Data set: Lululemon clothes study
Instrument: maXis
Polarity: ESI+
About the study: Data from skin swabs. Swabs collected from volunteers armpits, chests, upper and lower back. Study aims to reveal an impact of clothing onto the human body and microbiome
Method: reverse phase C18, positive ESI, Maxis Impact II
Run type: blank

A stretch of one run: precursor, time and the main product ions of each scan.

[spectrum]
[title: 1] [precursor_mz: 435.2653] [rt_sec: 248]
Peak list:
99.0415	18.1
124.0834	17.1
141.0895	22.4
145.0627	17.1
151.1138	14.6
167.0743	13.2
175.0730	12.2
192.0754	15.1
193.0841	11.7
212.0959	13.2
213.1238	13.2
221.0813	16.6
222.1130	16.6
223.0905	12.2
227.1272	17.6
235.1350	12.2
244.0991	11.7
245.1400	15.1
249.1153	16.1
287.1234	12.7
291.0851	12.2
293.1512	14.1
299.1624	16.1
319.1548	24.9
334.2166	13.2
335.1165	12.2
337.1977	12.2
349.1503	12.7
363.1303	17.1
380.2879	12.2
387.1380	13.7
401.2144	21.9
402.2350	13.2
421.0667	13.2
433.2480	35.6
435.2689	100.0

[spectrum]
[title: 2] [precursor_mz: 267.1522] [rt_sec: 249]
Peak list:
139.0367	86.7
139.0789	96.7
151.1236	76.6
208.1411	90.0
239.1586	80.0
248.1921	96.7
249.1423	100.0
250.1380	93.3
251.0554	46.7
251.2005	70.0
261.0419	60.0
263.0632	100.0
265.1572	76.6

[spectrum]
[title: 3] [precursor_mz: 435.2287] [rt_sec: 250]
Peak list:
123.0850	27.4
129.0729	58.9
132.0675	41.1
161.0989	39.7
167.0692	31.5
173.0708	27.4
181.0520	27.4
181.0922	43.8
233.0448	34.2
236.0979	41.1
249.0808	37.0
291.1191	42.5
291.1973	52.0
292.1939	31.5
294.1340	35.6
315.3301	30.1
319.1609	37.0
320.1630	34.2
321.1100	47.9
322.1744	32.9
335.1844	49.3
337.2051	32.9
345.1726	41.1
360.2141	31.5
361.1634	42.5
377.2125	28.8
388.2242	28.8
394.2233	30.1
409.1261	32.9
416.2097	37.0
417.2559	52.0
419.2041	64.3
419.2534	34.2
433.2190	45.2
433.2634	100.0
435.2289	98.6

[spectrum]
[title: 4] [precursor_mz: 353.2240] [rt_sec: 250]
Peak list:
95.0883	10.0
111.0778	6.9
119.0815	5.8
141.0919	7.5
142.1275	8.6
156.0347	7.5
159.1171	7.2
186.0433	11.9
200.0361	7.2
223.0817	5.8
227.0913	8.6
233.0966	8.6
253.1360	6.1
255.0884	5.3
269.0989	5.8
273.1124	9.4
275.1997	5.8
277.0860	6.1
291.1057	7.8
291.1974	2.5
293.1172	5.0
297.0033	6.4
297.2882	3.0
297.3294	3.6
305.1373	4.2
318.2119	9.1
319.0793	3.3
335.2771	8.3
350.1410	7.8
351.1814	13.9
351.2223	6.1
351.2971	2.8
353.2285	100.0

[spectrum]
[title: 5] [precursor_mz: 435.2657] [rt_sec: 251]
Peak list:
141.0555	23.4
149.0644	19.4
167.0687	23.4
167.1130	18.5
191.1052	25.0
206.0377	18.5
208.0722	23.4
208.9695	20.2
209.0791	25.0
223.0907	21.8
227.2173	29.0
239.0848	19.4
243.1077	19.4
245.1396	19.4
251.1200	18.5
257.1153	26.6
269.1610	18.5
282.0674	19.4
289.1112	20.2
291.1869	20.2
294.0932	25.8
311.0833	26.6
319.1291	23.4
335.1750	28.2
345.1283	19.4
355.1335	20.2
371.1359	20.2
378.6781	29.8
391.1532	29.0
415.1218	27.4
417.1123	23.4
417.2634	22.6
419.2014	29.0
433.1461	29.0
433.2484	42.7
435.2677	100.0

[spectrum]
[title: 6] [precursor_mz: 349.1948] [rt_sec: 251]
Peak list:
80.9470	25.2
113.0638	15.4
117.0733	18.2
132.0584	19.6
135.1128	18.9
139.1119	16.1
142.0848	23.8
173.1181	39.9
181.0440	15.4
183.0862	21.7
190.1144	27.3
194.1261	12.6
195.1319	21.0
198.9841	25.9
209.0818	23.8
221.1140	11.2
248.0887	22.4
259.1727	29.4
263.0827	12.6
267.1261	12.6
277.2086	14.0
279.2249	37.1
285.1697	18.2
293.2136	14.0
295.2271	18.2
296.2487	23.8
304.1397	25.2
305.1825	16.1
312.0817	16.1
312.2224	12.6
314.1855	14.0
333.0928	14.7
341.1737	28.0
345.1912	15.4
347.1617	18.2
349.1997	100.0

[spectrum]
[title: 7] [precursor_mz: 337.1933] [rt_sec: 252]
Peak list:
137.0945	48.5
209.0673	66.7
224.1418	81.8
227.1242	72.7
230.0811	54.6
235.1381	100.0
239.1648	97.0
243.0983	51.5
251.1027	63.7
255.1265	36.4
271.1150	69.7
279.1583	66.7
287.0762	66.7
291.8978	75.8
297.1371	97.0
308.0244	63.7
317.2072	87.9
319.1859	100.0
319.2215	48.5
320.1865	60.6
320.2684	75.8
335.1859	84.9
335.2405	81.8

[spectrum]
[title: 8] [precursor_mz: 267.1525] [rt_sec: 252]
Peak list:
100.0529	15.7
108.0325	25.8
123.0496	12.0
155.1057	15.7
166.0771	8.8
179.1145	15.7
193.1561	10.7
194.1177	18.2
202.8938	3.8
206.9505	17.6
207.1396	8.8
209.1093	20.1
227.9594	14.5
231.0487	11.3
233.1459	15.7
241.0348	25.1
242.7662	12.0
243.0983	15.7
245.0740	20.1
249.1405	17.0
249.1877	11.3
250.9197	13.8
257.0674	13.2
263.0761	17.0
267.1562	100.0

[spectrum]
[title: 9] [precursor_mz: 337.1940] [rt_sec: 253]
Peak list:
82.0706	14.6
175.1441	16.9
178.1084	12.8
195.0984	19.2
204.1410	13.2
227.0432	8.2
235.0984	8.7
239.0262	10.5
246.9857	10.5
251.1406	9.6
255.0279	12.3
259.1918	10.0
263.1633	11.9
269.2066	9.1
277.1455	13.7
291.1973	10.5
292.1598	8.7
301.1394	14.2
316.8951	11.0
319.1924	18.3
321.7098	3.7
323.1868	8.2
330.1370	11.9
333.1719	7.8
335.1384	12.8
335.1757	17.3
335.2142	19.6
337.1982	100.0

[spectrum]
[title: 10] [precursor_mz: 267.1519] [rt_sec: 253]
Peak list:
115.0758	78.4
136.0518	64.9
153.0860	78.4
162.1026	91.9
193.0980	83.8
195.1234	51.3
203.0669	100.0
205.1951	35.1
220.1319	75.6
226.0510	51.3
231.0911	67.6
236.0643	40.5
239.1124	48.7
249.1337	67.6
251.2068	59.5

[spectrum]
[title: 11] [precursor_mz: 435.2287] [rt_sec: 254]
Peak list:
137.0572	27.0
143.0971	24.3
167.0692	20.7
171.1089	27.9
175.1020	33.3
179.1038	22.5
181.1244	20.7
197.0756	22.5
199.1021	21.6
211.0647	21.6
231.0518	25.2
235.0954	24.3
238.1219	32.4
248.0918	29.7
267.0689	21.6
277.1456	23.4
278.1477	22.5
285.1158	29.7
291.2076	28.8
292.2007	22.5
295.1528	20.7
296.1561	21.6
317.6614	26.1
321.1565	27.0
335.1765	21.6
374.1999	27.0
377.1372	23.4
389.2295	23.4
394.8206	33.3
401.2851	20.7
410.8278	27.0
416.2098	22.5
417.1407	25.2
417.2668	34.2
433.2581	63.1
435.2349	100.0

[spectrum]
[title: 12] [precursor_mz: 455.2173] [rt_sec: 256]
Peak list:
107.0855	11.4
151.0281	10.7
153.0958	8.0
169.1011	8.3
209.1190	9.3
211.0898	12.5
219.1372	8.0
227.1272	11.4
239.1232	7.3
245.1425	11.4
251.1658	7.6
252.0945	7.6
252.1325	10.0
257.1375	10.7
259.1245	7.6
267.1249	16.3
269.1477	11.1
275.1565	8.0
287.0356	7.6
295.1835	8.0
297.0580	9.0
298.0645	11.1
326.1075	10.4
385.2477	9.0
396.1829	8.6
397.0912	10.4
401.2330	8.0
410.1901	14.5
415.1742	7.6
425.0932	12.1
439.2224	10.7
439.2683	7.6
441.1109	8.0
453.2062	12.1
453.2815	13.8
455.2235	100.0

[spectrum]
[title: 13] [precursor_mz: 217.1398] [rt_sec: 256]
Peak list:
97.0997	25.3
107.0835	18.5
125.0961	37.6
135.0756	14.8
135.1173	18.5
136.0820	17.3
143.1073	16.1
149.1008	16.7
150.9693	13.6
171.1320	16.7
189.1135	16.7
190.1153	13.0
191.0390	9.9
199.1329	10.5
208.9952	19.8
215.0440	11.7
217.1431	100.0

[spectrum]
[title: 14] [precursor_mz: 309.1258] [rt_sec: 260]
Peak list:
95.0882	32.7
125.0570	21.2
137.0945	12.4
139.0719	27.4
159.1195	23.9
175.1073	20.3
194.1261	15.0
201.0372	18.6
203.0839	22.1
231.1698	16.8
235.0740	17.7
256.0753	22.1
257.1536	21.2
258.8553	12.4
262.0951	9.7
269.0988	11.5
281.1015	35.4
291.1532	16.8
293.1717	17.7
305.9971	17.7
306.7116	13.3
307.1495	34.5
307.1896	26.5
307.2525	17.7
309.1290	100.0

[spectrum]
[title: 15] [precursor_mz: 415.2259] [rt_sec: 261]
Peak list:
95.0844	16.5
108.0905	11.9
109.1053	16.0
111.1114	13.9
125.0936	51.6
143.1122	12.4
163.0219	11.9
167.0693	11.9
171.0995	17.0
181.0307	16.5
181.0538	19.6
183.1024	20.1
189.1169	11.3
190.1182	14.4
195.1375	18.0
209.0991	15.0
219.1286	14.4
227.1256	22.7
228.1429	13.9
239.1249	23.7
240.0959	11.9
244.1584	13.9
245.0368	15.5
245.1303	12.4
247.1330	16.0
250.1476	11.3
263.1409	13.4
278.9023	12.9
283.0818	14.4
315.1747	12.4
333.2092	14.4
335.2298	12.4
343.1372	11.9
396.3220	12.9
398.2193	15.0
415.2299	100.0

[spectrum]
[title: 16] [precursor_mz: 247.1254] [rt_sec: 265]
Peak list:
111.1219	100.0
117.9952	16.7
123.1159	62.5
153.1378	56.3
155.0685	56.3
161.0901	45.8
186.0813	87.5
229.1456	45.8
230.2171	43.7
235.1168	58.3
245.0679	45.8

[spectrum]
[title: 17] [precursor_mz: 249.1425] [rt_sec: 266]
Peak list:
88.9736	3.1
91.0576	21.1
115.0800	11.9
130.0543	17.5
152.0405	19.1
152.9479	9.3
154.9965	11.3
169.0674	6.2
205.1437	13.9
227.9562	12.4
228.0133	3.1
235.0830	13.4
241.0439	20.1
243.1013	12.4
245.1019	18.6
249.1435	100.0

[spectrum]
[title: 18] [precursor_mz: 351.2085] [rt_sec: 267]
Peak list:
109.1011	62.5
138.0966	77.5
141.0871	60.0
150.0678	62.5
189.1171	42.5
208.1037	77.5
209.0097	42.5
210.9605	55.0
211.0588	60.0
235.1350	60.0
264.0801	50.0
275.1632	60.0
275.2028	47.5
285.1796	57.5
290.0192	47.5
292.1666	97.5
296.1217	75.0
301.0909	45.0
305.2137	57.5
306.9592	70.0
307.1512	42.5
315.1073	52.5
315.1604	42.5
315.2629	87.5
317.1646	55.0
322.1707	47.5
331.1436	52.5
331.2632	47.5
333.1580	67.5
333.1995	72.5
334.2202	77.5
335.2259	95.0
347.2996	82.5
349.1935	100.0
349.2501	55.0

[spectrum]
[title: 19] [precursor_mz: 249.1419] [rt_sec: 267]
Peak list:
108.0863	26.7
112.9536	10.7
113.8932	10.7
128.0793	13.0
149.0571	19.1
185.1208	21.4
197.0112	25.2
199.0318	9.9
200.1008	20.6
204.1467	16.8
229.1184	20.6
231.1455	24.4
235.1289	31.3
237.1118	27.5
243.9062	12.2
249.1441	100.0

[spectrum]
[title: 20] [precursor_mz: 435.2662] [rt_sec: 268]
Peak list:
95.0843	21.3
123.0783	23.8
137.0572	21.3
167.0717	25.4
208.0807	25.4
210.0849	22.9
217.1234	29.5
220.9346	22.1
225.1477	22.9
233.1117	24.6
235.1075	22.9
243.1293	30.3
245.1363	22.1
247.1297	16.4
249.1480	27.1
251.1626	21.3
252.0882	17.2
253.1454	18.0
257.0769	17.2
259.0828	16.4
279.1250	20.5
307.1616	19.7
334.2603	36.1
340.0672	25.4
345.1651	24.6
351.0693	23.8
378.9105	26.2
391.2436	23.8
398.2190	18.8
408.0713	17.2
417.2260	18.8
419.2909	18.8
433.0547	18.0
433.2055	19.7
433.2603	27.1
435.2690	100.0

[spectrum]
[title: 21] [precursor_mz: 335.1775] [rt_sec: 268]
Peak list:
121.0936	60.5
123.0805	36.8
167.0640	68.4
168.1443	42.1
169.1192	68.4
172.1316	44.7
217.0315	52.7
222.0774	100.0
237.0842	68.4
245.0677	47.4
247.0796	52.7
250.0938	89.5
257.0130	44.7
291.1803	50.0
292.8819	65.8
296.0395	52.7
296.8762	29.0
299.1589	36.8
314.0865	55.3
315.2664	55.3
316.1334	65.8
319.0969	60.5
319.2855	36.8
319.7660	34.2
320.2862	42.1
320.8353	29.0
323.1187	34.2
327.1225	60.5
333.1180	47.4
333.1653	57.9
333.1951	50.0
333.4016	26.3

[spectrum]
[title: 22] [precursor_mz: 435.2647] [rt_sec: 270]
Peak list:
149.1325	12.0
157.1336	13.9
167.0846	15.1
209.0817	15.7
230.9276	16.3
249.1782	12.6
251.1279	17.5
263.0923	12.6
277.1024	16.9
279.0851	12.0
296.1903	16.3
305.0989	13.9
320.2185	13.3
326.9857	19.9
344.1078	15.7
348.8638	15.7
349.0498	15.1
353.0797	16.3
353.2406	13.3
357.2079	13.3
366.1154	17.5
373.0796	16.3
375.2175	13.9
387.8829	22.9
402.1671	13.9
412.1649	18.1
415.1581	12.6
415.2433	17.5
417.0918	13.3
417.1569	14.5
417.3033	18.1
426.1697	17.5
433.1294	12.6
433.2183	33.7
433.2540	25.3
435.2710	100.0

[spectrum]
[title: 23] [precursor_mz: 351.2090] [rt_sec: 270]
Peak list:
97.0617	50.0
117.0733	40.3
137.0618	40.3
137.0851	33.9
154.0905	25.8
155.1032	100.0
163.1108	29.0
180.0806	29.0
188.1653	35.5
189.1582	27.4
193.0150	37.1
206.0833	27.4
207.1052	41.9
212.1104	43.5
222.0299	50.0
237.1517	24.2
249.1342	33.9
251.0175	40.3
265.1118	37.1
267.3311	27.4
276.1187	51.6
278.8988	24.2
287.1302	24.2
291.1565	67.7
292.1224	32.2
293.2126	21.0
312.1660	27.4
331.1985	41.9
332.4097	33.9
333.1726	32.2
333.3035	29.0
334.3040	30.6
340.8094	43.5
349.1689	40.3
349.2106	45.2
349.6901	24.2

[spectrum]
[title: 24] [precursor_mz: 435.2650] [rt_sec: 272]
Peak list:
99.0832	8.8
149.0937	7.0
181.0783	8.2
191.0695	9.7
197.0478	10.9
209.0818	6.7
227.0884	9.4
229.0342	10.0
243.0985	7.0
251.0587	9.1
255.0822	7.3
261.1258	9.7
267.1815	8.8
272.1096	7.0
276.2017	6.7
293.2026	8.2
304.1399	9.4
313.0994	8.2
313.6670	10.0
317.2004	7.0
319.0794	6.4
319.2004	9.1
333.1656	8.8
349.1990	10.3
351.1853	8.5
361.2053	6.4
382.9883	10.6
386.9386	6.7
394.1208	7.0
412.1086	8.8
415.1544	7.6
417.2543	6.7
419.1772	10.6
419.2913	6.1
433.2558	24.2
435.2707	100.0

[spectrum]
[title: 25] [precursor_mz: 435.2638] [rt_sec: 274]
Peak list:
113.0828	84.2
133.1040	71.0
159.0417	50.0
160.9107	47.4
167.0704	92.1
182.0502	68.4
193.1174	94.7
207.0795	73.7
209.0846	55.3
225.0790	78.9
225.1448	71.0
227.1213	44.7
228.0647	60.5
247.1266	52.6
249.1406	60.5
257.1951	55.3
273.0367	68.4
275.0873	63.1
279.0952	57.9
281.0815	63.1
287.0425	76.3
294.0761	47.4
312.9794	86.8
315.1499	47.4
317.0832	50.0
362.1482	55.3
374.0997	55.3
385.1150	71.0
406.0424	52.6
407.2552	71.0
415.1582	78.9
417.0675	50.0
430.4149	73.7
433.1809	97.3
433.2108	100.0
433.2603	97.3

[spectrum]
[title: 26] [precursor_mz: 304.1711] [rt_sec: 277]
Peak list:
113.0601	100.0
113.0848	10.3
114.0632	8.0
135.1149	3.2
141.0941	6.2
223.0666	5.0
228.0764	5.9
237.1822	9.7
244.1052	10.3
260.1126	7.7
269.1182	5.3
271.0295	4.1
274.1201	9.4
275.0738	8.3
275.1442	8.6
283.1216	10.9
285.1761	4.7
287.1199	8.3
287.1604	6.8
296.1798	2.9
298.9521	9.4

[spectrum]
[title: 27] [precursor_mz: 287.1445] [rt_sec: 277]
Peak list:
97.1008	7.1
113.0382	9.7
113.0587	100.0
114.0605	8.2
114.0656	10.4
125.0947	10.1
153.0908	8.6
171.0671	10.8
191.0224	13.8
194.0510	11.2
209.0758	9.0
240.9295	7.8
245.0738	7.1
247.0794	9.0
269.0463	7.1
269.0855	8.6

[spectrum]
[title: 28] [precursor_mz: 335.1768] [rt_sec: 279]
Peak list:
91.0501	48.9
93.0717	71.1
106.0176	68.9
153.1058	48.9
169.0805	37.8
184.1279	35.6
199.0291	46.7
199.1330	82.2
200.0080	28.9
205.0612	46.7
215.1201	71.1
219.1315	51.1
227.0613	60.0
230.0449	46.7
253.0188	62.2
253.2089	62.2
259.0477	48.9
259.1375	100.0
279.1651	62.2
280.2309	13.3
280.9113	53.3
291.2280	53.3
295.1426	68.9
301.1119	53.3
301.2155	28.9
305.1408	68.9
307.1618	55.6
308.1224	57.8
315.0368	40.0
316.0344	46.7
317.0016	46.7
326.1689	46.7
332.1267	26.7
333.1619	64.5
333.2094	40.0
333.6637	40.0

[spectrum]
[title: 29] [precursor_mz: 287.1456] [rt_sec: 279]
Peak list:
76.0669	25.0
95.0863	35.7
109.0679	22.3
109.0970	21.4
113.0602	100.0
115.0737	19.6
128.1064	19.6
170.1127	18.8
173.1024	33.0
179.1812	17.0
194.0845	17.0
211.0416	33.0
227.1273	20.5
229.0793	16.1
243.1202	18.8
243.1761	23.2
247.0672	16.1
251.1312	33.0
258.2662	23.2
260.9198	25.0
267.0871	24.1
269.0271	12.5

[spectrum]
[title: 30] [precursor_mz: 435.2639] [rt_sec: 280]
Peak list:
141.0873	36.7
145.1013	38.2
153.0991	55.9
167.0359	42.6
179.1093	44.1
181.0790	48.5
195.1320	47.1
199.0489	36.7
203.1324	45.6
233.0816	48.5
245.0837	52.9
245.1928	51.5
263.0862	39.7
288.0728	55.9
290.1859	38.2
293.1346	41.2
295.0676	39.7
298.0547	36.7
305.1443	38.2
317.1012	42.6
317.1579	41.2
328.1755	47.1
364.2359	36.7
389.2260	47.1
391.2165	39.7
401.2177	73.5
403.1867	38.2
414.1935	36.7
416.2767	47.1
417.2591	36.7
417.7311	36.7
419.2466	44.1
433.1755	41.2
433.2125	50.0
433.2554	100.0
433.6896	36.7

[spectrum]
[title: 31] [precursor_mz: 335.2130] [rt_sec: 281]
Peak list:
183.0837	27.5
195.0319	31.4
197.0506	30.4
203.1409	23.5
212.0004	32.4
223.9543	29.4
234.1104	30.4
247.2051	19.6
249.1408	19.6
251.0146	15.7
251.1251	24.5
253.1711	30.4
263.0829	21.6
266.0598	25.5
274.1075	29.4
277.1293	5.9
300.2074	18.6
301.1467	18.6
316.1656	36.3
317.2218	41.2
333.1694	16.7
333.1997	30.4
335.2173	100.0

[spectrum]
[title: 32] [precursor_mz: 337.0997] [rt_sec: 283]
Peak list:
97.0891	10.4
123.0783	13.6
132.0835	14.0
158.9964	16.4
163.0752	11.2
169.0597	15.6
175.1494	16.4
186.9325	12.8
209.0471	12.4
217.0374	12.0
217.1254	12.4
226.1049	12.8
227.0582	13.2
228.0586	10.8
234.0796	14.4
235.1106	12.0
237.1119	11.2
240.1420	13.2
245.0709	12.0
245.1395	10.8
256.1007	12.8
259.1501	18.8
263.0655	10.8
275.1566	11.2
279.0751	10.4
285.0687	13.2
291.0988	12.0
292.1530	12.0
305.1441	12.4
309.2209	12.0
318.1443	11.6
322.1172	12.4
335.1793	25.6
335.2150	27.6
335.2660	10.8
337.1025	100.0

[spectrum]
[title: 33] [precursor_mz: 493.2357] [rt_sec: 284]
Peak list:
95.0493	15.5
99.0791	16.0
127.0805	16.0
155.0436	13.8
175.1071	17.7
181.0813	13.8
187.0849	14.4
237.1239	13.3
249.1120	13.8
253.1801	18.2
265.0467	12.2
287.0456	11.0
288.9179	11.6
291.1495	13.3
305.1404	18.2
311.0865	11.6
319.1785	11.6
324.1467	12.7
332.8634	12.2
343.1846	12.7
352.1632	17.1
363.1983	12.7
389.2330	16.6
396.1351	15.5
429.2213	11.6
439.2639	13.8
447.7482	17.1
452.2388	12.7
466.4558	12.7
476.2747	16.6
478.2586	12.2
486.9251	16.6
491.2619	13.8
491.2904	19.3
491.3216	13.3
493.2375	100.0

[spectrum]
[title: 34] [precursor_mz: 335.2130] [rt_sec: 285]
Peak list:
84.0379	46.5
149.0643	72.1
151.0916	55.8
178.0843	72.1
182.1656	23.3
189.1197	44.2
201.1274	41.9
205.0780	53.5
222.1188	48.8
227.0640	41.9
229.0821	55.8
233.1145	88.4
233.1541	65.1
235.0799	48.8
239.0352	48.8
247.1013	76.8
249.0995	60.4
256.0910	65.1
279.2246	44.2
291.2005	53.5
303.1607	67.4
317.1608	32.6
317.2141	55.8
319.2426	53.5
324.1037	37.2
328.1532	65.1
330.2272	41.9
333.2028	100.0
333.3578	58.2
335.2115	62.8

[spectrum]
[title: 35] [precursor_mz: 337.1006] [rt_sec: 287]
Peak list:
137.0945	19.6
168.0979	13.3
187.1314	15.4
192.0092	11.2
195.0984	23.1
219.0724	18.9
224.1120	23.8
229.0130	13.3
233.0783	21.0
239.0601	21.7
239.1001	4.2
241.0595	23.1
243.1015	14.0
249.0651	11.2
249.1028	20.3
249.1846	12.6
259.1630	19.6
263.0891	13.3
263.1408	14.0
265.0437	16.8
268.1393	14.0
273.1815	18.2
279.0486	23.1
303.1992	13.3
308.2691	5.6
312.0359	24.5
317.2214	27.3
319.1824	14.0
320.2257	10.5
321.1636	17.5
331.1474	11.2
334.6902	11.2
335.1895	16.1
335.2272	20.3
335.2953	19.6
337.1034	100.0

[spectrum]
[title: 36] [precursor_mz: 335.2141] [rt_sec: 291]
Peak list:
107.0726	12.7
125.1060	11.3
133.0627	9.5
137.0665	19.5
150.0581	5.4
152.8298	9.5
170.0867	14.9
201.1587	9.5
215.0558	12.2
223.0787	11.3
227.0942	11.8
245.0740	5.4
247.1266	11.8
247.9569	6.3
250.8598	10.9
253.1772	9.5
257.1408	10.9
263.1989	12.2
283.1822	17.2
285.0452	8.6
299.2038	11.8
317.0689	10.4
319.2607	10.4
326.1436	12.2
333.1652	17.7
333.2030	20.4
335.2179	100.0

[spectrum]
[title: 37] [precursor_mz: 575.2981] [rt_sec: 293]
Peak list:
107.0804	18.3
109.0284	23.1
125.0971	24.3
129.0910	18.3
161.1331	18.3
175.0994	26.0
184.0900	20.1
189.1105	21.3
195.1040	22.5
227.1265	100.0
228.1273	18.3
245.1365	21.3
261.1031	18.9
265.1022	19.5
294.1991	18.3
296.0876	20.1
365.1927	21.9
379.2093	30.2
383.2058	23.7
387.1500	18.3
387.2054	42.0
401.2137	59.2
415.2311	56.2
417.2262	27.2
419.2422	18.9
522.2723	24.9
539.2820	36.1
541.2890	25.4
544.0047	19.5
557.2982	65.1
558.3051	36.7
558.4521	21.3
559.3088	33.7
560.3060	26.6
561.0577	22.5
573.3515	27.8

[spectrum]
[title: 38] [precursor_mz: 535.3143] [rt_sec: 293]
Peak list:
100.1187	23.4
104.1091	40.6
123.0794	29.7
163.0753	26.1
163.1211	31.5
168.0792	30.6
177.0867	26.1
184.0566	27.9
184.0755	26.1
185.1182	25.2
207.1397	28.8
215.0529	25.2
223.1442	23.4
225.1192	27.0
237.0813	23.4
243.8722	29.7
247.1423	23.4
292.1702	28.8
293.1684	32.4
313.0887	23.4
334.1622	23.4
348.0982	27.0
349.1989	27.0
351.1441	24.3
386.1906	26.1
410.0331	23.4
435.2750	28.8
470.1799	23.4
477.2885	26.1
481.3127	23.4
500.7909	26.1
501.7272	27.9
517.3979	24.3
533.2400	37.8
533.3120	81.1
535.3190	100.0

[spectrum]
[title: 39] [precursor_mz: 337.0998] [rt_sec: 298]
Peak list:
84.9331	16.4
104.9908	6.6
109.0658	12.6
114.0060	13.7
123.0475	7.6
123.1182	19.1
141.0896	13.1
164.0432	11.5
164.1044	15.8
165.0855	14.2
181.0146	8.7
188.8627	9.3
209.1481	16.4
235.0925	13.1
237.1243	10.9
244.1180	15.3
249.1124	10.9
251.1566	15.8
263.0579	16.4
278.1811	15.8
291.1568	14.2
293.2094	16.4
299.1592	15.8
300.8908	12.6
319.1043	8.2
319.2787	11.5
330.1735	9.8
335.0184	8.2
335.1715	7.1
335.2182	25.1
337.1028	100.0

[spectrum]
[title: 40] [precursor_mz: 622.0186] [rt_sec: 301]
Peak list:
99.0434	28.4
167.0510	33.7
199.0653	35.8
204.9811	30.5
209.1218	25.3
213.1207	27.4
227.0550	30.5
228.1396	26.3
257.1597	44.2
265.1083	25.3
294.1304	26.3
309.0808	25.3
310.0476	41.0
331.9464	29.5
335.1636	33.7
349.9654	29.5
374.9665	33.7
379.2126	26.3
413.9697	45.3
414.9954	30.5
433.1912	26.3
434.7967	26.3
448.9921	27.4
452.0059	43.1
465.3166	28.4
503.0924	29.5
520.0006	27.4
537.6637	33.7
543.3400	31.6
586.1192	26.3
587.4072	26.3
601.3022	29.5
612.3301	30.5
619.3815	100.0
620.2055	32.6
620.3681	40.0
